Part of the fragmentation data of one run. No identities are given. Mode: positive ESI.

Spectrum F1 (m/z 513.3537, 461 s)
83.090 (13)
89.060 (17)
121.067 (15)
133.082 (13)
155.058 (14)
165.109 (14)
166.084 (12)
183.097 (14)
194.058 (14)
204.109 (16)
219.178 (12)
229.156 (18)
243.066 (11)
274.181 (14)
283.259 (13)
311.232 (15)
333.177 (11)
347.217 (20)
347.269 (12)
353.246 (15)
354.244 (12)
356.301 (15)
376.225 (11)
387.245 (11)
397.274 (14)
429.292 (13)
430.339 (18)
451.306 (13)
455.312 (12)
467.214 (12)
473.349 (15)
475.318 (13)
494.286 (15)
496.357 (11)
511.330 (21)
513.356 (100)

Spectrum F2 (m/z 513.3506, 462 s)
111.068 (8)
149.107 (9)
153.123 (8)
159.117 (8)
169.092 (8)
182.113 (8)
183.061 (8)
183.136 (8)
192.137 (9)
203.114 (8)
212.146 (9)
219.115 (11)
221.113 (8)
222.124 (8)
227.121 (9)
285.172 (11)
289.698 (8)
354.250 (22)
355.260 (15)
362.238 (8)
371.250 (9)
372.251 (9)
373.229 (8)
384.295 (10)
397.279 (9)
447.291 (9)
455.311 (19)
465.361 (9)
469.371 (11)
471.346 (11)
471.415 (10)
473.310 (12)
475.308 (11)
494.426 (8)
505.665 (8)
513.349 (100)

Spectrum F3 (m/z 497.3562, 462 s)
85.105 (18)
108.053 (17)
118.080 (21)
121.067 (27)
123.114 (17)
133.088 (40)
137.057 (17)
147.119 (25)
173.107 (24)
194.195 (16)
199.169 (17)
222.136 (17)
254.136 (16)
285.286 (17)
369.295 (21)
373.302 (19)
381.272 (67)
382.271 (17)
382.299 (17)
389.347 (19)
392.205 (22)
423.283 (30)
423.331 (18)
440.310 (21)
441.329 (16)
453.205 (22)
453.311 (18)
455.201 (17)
458.311 (16)
477.330 (18)
481.361 (18)
494.262 (16)
494.474 (22)
495.338 (55)
495.832 (18)
497.357 (100)

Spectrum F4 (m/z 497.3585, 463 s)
89.062 (17)
112.119 (18)
133.084 (14)
159.113 (13)
172.092 (13)
175.078 (15)
176.127 (15)
177.112 (14)
201.091 (13)
221.145 (22)
226.951 (13)
245.154 (16)
266.175 (15)
276.157 (16)
288.203 (15)
307.215 (17)
313.305 (14)
344.260 (14)
355.256 (27)
371.256 (13)
381.275 (88)
382.275 (27)
383.282 (28)
414.185 (17)
423.281 (44)
439.314 (20)
441.338 (17)
442.345 (16)
449.465 (13)
457.363 (17)
462.392 (15)
473.275 (13)
475.371 (17)
477.322 (25)
495.336 (16)
497.363 (100)

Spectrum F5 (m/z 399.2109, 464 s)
97.100 (9)
99.045 (12)
103.104 (12)
112.071 (10)
127.074 (11)
137.082 (13)
137.133 (9)
150.123 (8)
157.141 (9)
165.128 (12)
167.188 (9)
189.168 (12)
198.078 (11)
202.165 (9)
203.017 (10)
221.226 (8)
222.224 (9)
225.165 (8)
244.066 (9)
267.218 (12)
270.164 (10)
277.239 (9)
287.196 (10)
299.133 (9)
299.171 (8)
313.152 (9)
339.259 (12)
341.262 (7)
351.346 (8)
359.214 (14)
361.243 (7)
363.279 (9)
379.311 (10)
381.301 (13)
397.336 (8)
399.211 (100)

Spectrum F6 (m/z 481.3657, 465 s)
93.071 (8)
123.120 (9)
125.131 (10)
132.988 (8)
135.002 (9)
143.082 (10)
153.095 (10)
175.145 (9)
223.226 (11)
235.172 (9)
258.202 (8)
266.173 (9)
280.225 (10)
285.930 (10)
341.328 (12)
352.212 (9)
382.314 (11)
397.342 (17)
400.340 (12)
418.353 (9)
427.331 (9)
441.331 (9)
442.351 (12)
443.318 (18)
443.347 (8)
443.376 (8)
445.361 (11)
460.343 (9)
463.307 (14)
463.361 (12)
465.335 (15)
478.834 (9)
479.313 (19)
479.355 (22)
479.403 (21)
481.363 (100)

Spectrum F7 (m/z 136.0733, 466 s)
89.025 (13)
120.076 (11)
136.073 (100)

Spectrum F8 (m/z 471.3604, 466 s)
85.079 (14)
107.054 (18)
121.096 (25)
128.879 (12)
151.111 (15)
156.115 (14)
175.141 (16)
177.068 (15)
177.131 (15)
182.127 (19)
199.151 (18)
203.183 (13)
217.146 (13)
230.147 (12)
235.175 (12)
245.232 (15)
251.195 (13)
258.150 (13)
261.162 (14)
287.180 (17)
307.111 (25)
327.281 (13)
363.168 (16)
369.286 (15)
377.465 (15)
379.263 (13)
396.374 (12)
413.385 (14)
419.244 (13)
419.320 (12)
419.353 (14)
426.368 (13)
432.391 (13)
455.352 (15)
469.382 (27)
471.365 (100)

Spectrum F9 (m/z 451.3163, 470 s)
107.094 (3)
123.123 (4)
127.066 (3)
130.173 (4)
136.082 (3)
142.129 (3)
149.020 (3)
156.090 (3)
157.105 (3)
171.123 (3)
175.004 (3)
201.159 (3)
211.175 (3)
245.193 (3)
283.274 (5)
308.299 (3)
322.364 (3)
337.279 (3)
349.179 (3)
375.276 (3)
380.095 (4)
387.691 (3)
408.328 (4)
413.343 (5)
417.344 (5)
419.339 (3)
431.357 (4)
433.311 (4)
435.333 (4)
448.665 (3)
449.211 (3)
449.322 (5)
449.336 (4)
449.348 (5)
449.460 (4)
451.317 (100)

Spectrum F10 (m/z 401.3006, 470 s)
85.103 (6)
95.087 (10)
107.091 (9)
123.961 (6)
131.085 (7)
145.098 (8)
148.119 (9)
162.137 (6)
171.121 (7)
173.123 (7)
173.851 (5)
177.088 (6)
177.166 (6)
221.222 (6)
228.202 (5)
229.128 (5)
233.184 (6)
234.227 (6)
235.168 (6)
263.231 (6)
289.215 (6)
301.219 (6)
312.278 (6)
316.002 (6)
317.173 (6)
319.294 (6)
339.304 (7)
355.193 (6)
381.348 (14)
381.421 (8)
384.330 (9)
399.221 (13)
399.278 (9)
399.334 (9)
399.360 (8)
401.300 (100)

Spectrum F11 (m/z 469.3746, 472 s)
84.998 (37)
93.073 (32)
99.044 (28)
116.043 (23)
123.126 (24)
131.087 (29)
137.060 (27)
139.144 (29)
142.065 (35)
148.083 (24)
158.101 (29)
167.105 (27)
171.969 (38)
189.167 (28)
205.126 (26)
207.170 (24)
227.140 (25)
229.155 (23)
245.230 (23)
276.275 (32)
286.830 (23)
328.184 (24)
339.220 (25)
407.327 (25)
413.267 (24)
425.339 (31)
432.363 (23)
433.391 (23)
449.386 (29)
451.352 (38)
453.340 (38)
453.448 (24)
466.395 (25)
467.294 (41)
467.441 (24)
469.376 (100)

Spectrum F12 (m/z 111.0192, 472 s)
97.009 (100)
100.010 (58)

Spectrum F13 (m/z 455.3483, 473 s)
107.086 (49)
111.128 (24)
145.100 (26)
149.096 (25)
149.133 (25)
155.187 (29)
161.095 (26)
162.136 (35)
170.110 (24)
173.134 (25)
188.157 (23)
189.167 (27)
191.179 (25)
199.092 (28)
219.139 (28)
223.202 (28)
255.209 (30)
258.191 (26)
260.217 (39)
279.181 (24)
279.234 (24)
311.193 (23)
339.219 (23)
367.259 (27)
395.335 (25)
409.404 (31)
412.310 (29)
427.370 (27)
435.281 (30)
435.321 (39)
437.344 (77)
438.339 (57)
439.343 (25)
441.237 (26)
453.335 (66)
455.349 (100)

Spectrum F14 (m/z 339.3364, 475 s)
97.101 (60)
100.080 (71)
109.100 (69)
111.117 (79)
114.092 (73)
121.102 (68)
123.115 (56)
125.137 (86)
131.960 (52)
137.130 (65)
151.142 (61)
153.126 (82)
177.164 (66)
182.205 (61)
197.982 (64)
230.747 (62)
233.236 (64)
240.226 (55)
241.244 (77)
249.255 (49)
250.128 (62)
252.242 (55)
254.248 (58)
256.269 (86)
268.147 (61)
282.269 (55)
294.313 (52)
295.307 (58)
318.666 (90)
319.163 (56)
321.336 (100)
322.272 (52)
332.219 (55)
337.108 (69)
337.228 (51)
337.323 (53)

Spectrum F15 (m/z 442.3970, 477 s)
83.089 (55)
95.084 (62)
109.102 (58)
139.077 (56)
143.110 (59)
151.162 (65)
173.130 (79)
177.179 (48)
186.125 (53)
203.187 (61)
205.158 (52)
212.146 (51)
217.196 (52)
235.165 (53)
257.228 (62)
263.199 (56)
279.168 (51)
304.267 (53)
341.282 (51)
373.174 (57)
377.986 (58)
381.298 (82)
384.208 (55)
391.841 (57)
396.352 (54)
398.234 (51)
400.881 (49)
405.355 (66)
410.385 (59)
423.325 (55)
423.362 (55)
424.365 (59)
425.360 (100)
427.348 (64)
440.307 (80)
440.386 (76)

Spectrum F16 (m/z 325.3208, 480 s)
81.067 (35)
85.099 (34)
86.106 (29)
97.101 (29)
111.077 (34)
111.115 (29)
123.117 (36)
126.131 (38)
137.140 (32)
162.996 (34)
163.153 (42)
169.132 (41)
173.066 (34)
181.192 (32)
189.162 (45)
199.173 (29)
205.120 (34)
205.200 (29)
223.202 (32)
227.206 (34)
228.133 (29)
237.222 (32)
241.117 (49)
244.149 (32)
247.242 (53)
265.252 (85)
266.159 (39)
266.253 (30)
267.260 (29)
279.235 (30)
283.270 (75)
284.267 (28)
284.297 (40)
287.275 (28)
323.309 (32)
325.319 (100)

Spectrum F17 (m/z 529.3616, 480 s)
83.021 (100)
97.099 (93)
119.085 (83)
161.120 (87)
184.893 (88)
185.887 (72)
201.120 (67)
202.181 (97)
207.099 (70)
215.111 (73)
217.108 (90)
219.175 (88)
223.095 (83)
233.121 (83)
237.164 (80)
244.836 (77)
249.126 (73)
256.909 (72)
271.213 (85)
273.218 (82)
276.983 (82)
283.142 (85)
299.170 (67)
327.184 (67)
331.217 (72)
333.148 (65)
339.287 (78)
353.247 (92)
371.253 (90)
391.309 (68)
413.269 (68)
447.133 (80)
487.358 (78)
490.376 (75)
527.336 (92)
527.388 (78)

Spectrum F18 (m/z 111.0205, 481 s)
97.010 (86)
97.036 (67)
98.003 (85)
98.962 (54)
107.011 (43)
109.020 (90)
111.022 (100)

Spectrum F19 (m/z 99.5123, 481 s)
88.006 (95)
99.510 (100)

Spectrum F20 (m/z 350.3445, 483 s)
95.089 (33)
109.101 (30)
113.019 (20)
121.102 (31)
140.105 (23)
142.058 (30)
151.146 (31)
155.169 (23)
163.147 (24)
167.169 (22)
169.141 (22)
223.222 (33)
224.237 (41)
226.870 (20)
261.267 (32)
263.231 (25)
303.678 (28)
306.313 (24)
308.337 (43)
309.289 (16)
309.705 (15)
310.342 (28)
315.282 (31)
315.307 (35)
321.318 (43)
333.300 (26)
334.325 (28)
339.683 (27)
348.237 (27)
350.346 (100)

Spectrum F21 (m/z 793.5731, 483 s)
80.948 (50)
177.093 (36)
184.120 (29)
193.197 (30)
241.000 (34)
267.123 (30)
267.168 (32)
271.115 (35)
275.209 (28)
291.123 (28)
301.154 (39)
311.239 (28)
319.146 (29)
339.287 (35)
350.340 (28)
360.332 (57)
374.239 (28)
381.349 (34)
386.163 (31)
401.347 (28)
406.333 (52)
407.332 (36)
408.187 (29)
464.366 (30)
512.289 (31)
551.197 (28)
569.276 (34)
677.571 (32)
681.464 (37)
720.566 (36)
725.286 (35)
752.545 (34)
790.615 (30)
791.513 (34)
791.599 (29)
793.572 (100)

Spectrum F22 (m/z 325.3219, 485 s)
81.070 (23)
116.973 (20)
143.104 (24)
171.122 (24)
191.035 (23)
193.860 (2)
200.172 (2)
213.992 (2)
230.205 (25)
232.943 (20)
235.237 (25)
245.884 (17)
251.925 (36)
254.168 (31)
256.907 (25)
261.893 (15)
265.250 (18)
267.258 (13)
283.328 (24)
284.269 (12)
284.301 (18)
285.272 (24)
286.038 (7)
286.143 (3)
290.105 (11)
293.205 (24)
323.253 (21)
323.306 (9)
325.320 (100)

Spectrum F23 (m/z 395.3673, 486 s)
105.069 (18)
107.087 (14)
109.098 (15)
111.116 (15)
119.083 (26)
123.113 (20)
131.087 (17)
135.117 (14)
147.120 (14)
154.021 (13)
159.116 (26)
161.131 (16)
177.163 (14)
189.163 (24)
209.216 (14)
213.167 (14)
215.178 (19)
227.171 (14)
230.011 (14)
240.205 (14)
240.297 (14)
241.192 (28)
259.241 (14)
269.224 (28)
284.238 (15)
312.290 (14)
329.313 (20)
335.344 (13)
339.301 (15)
351.331 (14)
374.724 (17)
379.326 (14)
393.271 (14)
393.302 (17)
393.372 (25)
395.364 (100)

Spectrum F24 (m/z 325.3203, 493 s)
90.977 (20)
101.081 (8)
125.131 (13)
132.985 (21)
153.018 (2)
171.092 (15)
198.055 (15)
211.176 (15)
217.137 (13)
261.889 (18)
264.262 (9)
265.245 (10)
268.132 (21)
282.307 (25)
282.353 (2)
284.278 (30)
289.156 (16)
296.193 (21)
304.212 (28)
308.185 (15)
323.305 (34)
325.320 (100)

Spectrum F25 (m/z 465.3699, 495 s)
81.070 (22)
95.083 (25)
109.104 (19)
127.147 (18)
133.084 (19)
136.111 (27)
178.120 (22)
183.044 (18)
183.205 (22)
184.213 (25)
193.995 (20)
210.068 (16)
265.201 (24)
271.263 (21)
284.243 (17)
296.981 (23)
316.301 (21)
338.154 (17)
342.324 (22)
360.805 (27)
376.343 (17)
383.095 (16)
396.785 (19)
400.369 (17)
401.340 (17)
403.199 (19)
406.375 (21)
420.458 (17)
421.302 (24)
421.429 (16)
425.853 (20)
427.273 (18)
427.347 (20)
449.387 (17)
463.349 (39)
465.373 (100)

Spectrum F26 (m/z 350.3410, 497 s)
81.016 (10)
95.083 (7)
98.096 (6)
121.099 (9)
151.101 (13)
157.138 (8)
179.961 (11)
181.142 (7)
184.902 (6)
191.175 (8)
196.169 (8)
210.190 (7)
217.103 (7)
220.261 (11)
224.962 (9)
226.956 (7)
234.228 (6)
235.203 (7)
238.981 (7)
250.180 (10)
252.228 (9)
291.314 (6)
292.228 (9)
304.262 (8)
304.310 (6)
305.324 (7)
308.287 (7)
308.333 (8)
321.321 (9)
331.092 (9)
331.305 (8)
333.226 (8)
335.167 (7)
339.945 (13)
340.777 (7)
350.340 (100)

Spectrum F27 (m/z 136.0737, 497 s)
76.935 (58)
97.065 (43)
117.962 (44)
136.076 (100)

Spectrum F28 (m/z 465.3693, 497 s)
85.100 (12)
99.114 (12)
101.038 (16)
152.049 (11)
167.181 (14)
172.989 (12)
184.213 (11)
186.137 (10)
187.142 (10)
201.129 (12)
207.140 (12)
209.196 (12)
238.191 (12)
261.192 (12)
281.190 (16)
311.244 (11)
346.893 (10)
351.221 (11)
373.335 (11)
376.174 (11)
381.347 (10)
394.168 (15)
399.117 (14)
405.334 (14)
415.200 (11)
420.104 (10)
425.291 (11)
425.369 (10)
427.315 (12)
427.362 (11)
448.376 (11)
449.340 (10)
454.307 (12)
462.336 (19)
463.355 (11)
465.368 (100)

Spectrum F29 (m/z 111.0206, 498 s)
88.003 (77)
97.010 (82)
98.008 (100)
98.958 (55)
100.011 (76)
106.014 (34)
108.849 (18)
109.024 (97)

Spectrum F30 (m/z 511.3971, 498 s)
82.029 (9)
89.057 (8)
102.068 (10)
127.161 (8)
133.085 (7)
144.073 (7)
149.131 (8)
167.068 (6)
179.104 (6)
271.199 (6)
275.172 (7)
297.220 (10)
298.227 (7)
316.256 (6)
337.249 (7)
339.230 (6)
342.762 (6)
356.265 (10)
379.358 (7)
394.149 (7)
410.365 (6)
425.346 (7)
435.222 (7)
441.299 (7)
467.354 (7)
468.349 (9)
469.383 (11)
470.225 (7)
470.383 (10)
475.340 (7)
505.795 (8)
508.385 (6)
509.042 (8)
509.280 (8)
509.320 (7)
511.399 (100)

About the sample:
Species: Homo sapiens
Instrument: maXis
Preparation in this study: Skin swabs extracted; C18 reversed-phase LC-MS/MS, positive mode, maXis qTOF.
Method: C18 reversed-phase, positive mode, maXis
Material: skin swab
Dataset: Skin of the Hadza - C18-LC-MS/MS Positive Polarity
